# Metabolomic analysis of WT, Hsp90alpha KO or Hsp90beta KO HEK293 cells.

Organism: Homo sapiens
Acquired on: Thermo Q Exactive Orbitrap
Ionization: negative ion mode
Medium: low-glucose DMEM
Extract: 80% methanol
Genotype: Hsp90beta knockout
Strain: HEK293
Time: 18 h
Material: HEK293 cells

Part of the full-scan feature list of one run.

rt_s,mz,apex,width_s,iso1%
1176,79.018,2.2e5,8,-
1176,144.041,2.1e5,12,-
1176,186.052,2.1e5,10,-
1176,210.052,2.1e5,11,-
1176,71.014,2.0e5,12,-
1176,151.026,2.0e5,10,-
1176,163.026,2.0e5,8,-
1176,130.028,2.0e5,8,-
1176,148.015,1.9e5,10,-
1176,182.047,1.9e5,13,-
1176,73.041,1.8e5,7,-
1176,181.037,1.7e5,5,-
1176,172.072,1.7e5,11,-
1176,124.028,1.7e5,5,-
1176,147.020,1.7e5,12,-
1176,145.025,1.6e5,7,-
1177,221.068,4.8e5,12,-
1177,165.067,4.5e5,11,-
1177,158.036,4.3e5,12,-
1177,235.084,4.1e5,11,-
1177,199.062,3.9e5,12,-
1177,126.067,3.5e5,12,-
1177,206.057,3.3e5,11,-
1177,176.066,2.8e5,11,-
1177,236.079,2.8e5,11,-
1177,262.094,2.8e5,11,-
1177,188.046,2.8e5,10,-
1177,198.052,2.7e5,11,-
1177,233.068,2.6e5,10,-
1177,157.123,2.4e5,17,-
1177,178.026,2.2e5,12,-
1177,160.071,2.0e5,12,-
1177,174.031,2.0e5,11,-
1177,188.083,2.0e5,8,-
1177,224.068,2.0e5,11,-
1177,219.052,1.8e5,11,-
1177,222.100,1.7e5,10,-
1177,225.063,1.6e5,6,-
1177,253.094,1.6e5,11,-
1177,216.053,1.5e5,6,-
1177,171.031,1.5e5,12,-
1177,274.095,1.4e5,10,-
1177,193.062,1.3e5,6,-
1177,246.063,1.2e5,8,-
1179,210.088,5.5e5,11,-
1179,101.024,5.3e5,13,-
1179,85.041,5.1e5,12,-
1179,162.078,4.0e5,11,-
1179,200.058,3.9e5,11,-
1179,156.030,3.2e5,12,-
1179,237.099,3.2e5,11,-
1179,192.089,2.7e5,11,-
1179,186.067,2.5e5,10,-
1179,85.029,2.4e5,12,-
1179,215.057,1.9e5,10,-
1179,192.053,1.9e5,11,-
1179,140.994,1.8e5,12,-
1179,155.010,1.8e5,12,-
1179,96.045,1.3e5,12,-
1180,174.078,5.5e5,11,-
1180,160.063,5.2e5,12,-
1180,130.051,5.2e5,12,-
1180,176.058,4.8e5,12,-
1180,189.042,4.3e5,11,-
1180,129.056,3.8e5,12,-
1180,139.062,3.7e5,12,-
1180,198.088,3.5e5,12,-
1180,171.077,3.4e5,12,-
1180,217.003,3.3e5,11,-
1180,226.083,2.7e5,10,-
1180,248.079,2.7e5,10,-
1180,249.099,2.7e5,10,-
1180,108.028,2.7e5,12,-
1180,96.028,2.7e5,12,-
1180,119.061,2.6e5,11,-
1180,233.104,2.5e5,12,-
1180,84.022,2.5e5,12,-
1180,242.105,2.5e5,11,-
1180,107.038,2.4e5,11,-
1180,241.084,2.3e5,11,-
1180,201.089,2.2e5,11,-
1180,114.039,2.2e5,11,-
1180,127.004,1.9e5,11,-
1180,244.985,1.9e5,11,-
1180,139.004,1.9e5,11,-
1180,260.079,1.8e5,10,-
1180,88.040,1.6e5,16,-
1180,237.090,1.6e5,6,-
1180,251.079,1.6e5,11,-
1180,100.999,1.6e5,8,-
1180,122.044,1.6e5,11,-
1180,199.170,1.4e5,17,-
1181,183.077,5.4e5,12,-
1181,115.040,4.8e5,12,-
1181,200.094,4.6e5,10,-
1181,172.052,4.4e5,11,-
1181,195.089,4.3e5,11,-
1181,154.015,4.2e5,11,-
1181,206.068,4.2e5,11,-
1181,246.100,4.1e5,10,-
1181,158.072,4.1e5,10,-
1181,211.084,3.8e5,10,-
1181,234.099,3.8e5,10,-
1181,197.068,3.8e5,12,-
1181,215.010,3.7e5,17,-
1181,115.030,3.7e5,11,-
1181,96.057,3.6e5,11,-
1181,194.989,3.4e5,12,-
1181,243.100,3.4e5,10,-
1181,199.073,3.2e5,12,-
1181,93.046,3.2e5,12,-
1181,230.068,3.2e5,11,-
1181,137.072,3.1e5,11,-
1181,226.073,3.0e5,11,-
1181,218.105,3.0e5,10,-
1181,229.084,2.9e5,11,-
1181,179.094,2.9e5,11,-
1181,204.078,2.8e5,11,-
1181,129.019,2.7e5,15,-
1181,188.094,2.6e5,10,-
1181,215.094,2.6e5,10,-
1181,153.078,2.5e5,11,-
1181,250.094,2.5e5,10,-
1181,194.093,2.4e5,10,-
1181,208.084,2.4e5,12,-
1181,221.104,2.2e5,12,-
1181,214.083,2.1e5,8,-
1181,271.095,2.1e5,8,-
1181,165.050,2.0e5,12,-
1181,225.099,2.0e5,10,-
1181,122.072,2.0e5,11,-
1181,273.111,2.0e5,7,-
1181,182.093,2.0e5,8,-
1181,212.058,2.0e5,11,-
1181,211.073,1.9e5,12,-
1181,206.093,1.9e5,8,-
1181,149.072,1.9e5,11,-
1181,202.062,1.9e5,10,-
1181,128.025,1.9e5,11,-
1181,231.100,1.8e5,11,-
1181,238.083,1.8e5,10,-
1181,270.100,1.8e5,7,-
1181,239.105,1.7e5,6,-
1181,260.115,1.7e5,10,-
1181,106.037,1.5e5,10,-
1181,312.823,1.5e5,17,-
1181,285.110,1.5e5,10,-
1181,101.061,1.3e5,12,-
1182,185.083,5.2e5,11,-
1182,184.063,4.7e5,11,-
1182,176.083,4.5e5,11,-
1182,244.084,4.2e5,10,-
1182,158.047,4.1e5,11,-
1182,212.094,4.0e5,8,-
1182,117.046,3.9e5,11,-
1182,178.073,3.8e5,12,-
1182,149.083,3.8e5,11,-
1182,183.067,3.8e5,11,-
1182,230.105,3.6e5,10,-
1182,231.089,3.5e5,11,-
1182,210.079,3.4e5,10,-
1182,196.063,3.2e5,10,-
1182,185.047,3.2e5,11,-
1182,179.046,3.2e5,12,-
1182,255.100,3.1e5,12,-
1182,169.052,3.1e5,11,-
1182,225.089,3.0e5,11,-
1182,222.088,2.9e5,12,-
1182,213.089,2.9e5,10,-
1182,111.009,2.8e5,12,-
1182,213.078,2.8e5,11,-
1182,164.058,2.7e5,11,-
1182,258.099,2.7e5,10,-
1182,125.072,2.5e5,12,-
1182,154.051,2.5e5,12,-
1182,259.095,2.5e5,11,-
1182,229.073,2.5e5,11,-
1182,113.024,2.2e5,12,-
1182,240.089,2.2e5,11,-
1182,144.992,2.0e5,12,-
1182,215.068,2.0e5,11,-
1182,143.071,1.9e5,12,-
1182,247.084,1.9e5,12,-
1182,144.066,1.9e5,12,-
1182,256.084,1.8e5,7,-
1182,176.094,1.7e5,11,-
1182,131.061,1.7e5,8,-
1182,227.068,1.6e5,11,-
1182,209.104,1.6e5,6,-
1182,129.046,1.5e5,7,-
1183,139.023,2.4e5,11,-
1183,137.004,1.6e5,7,-
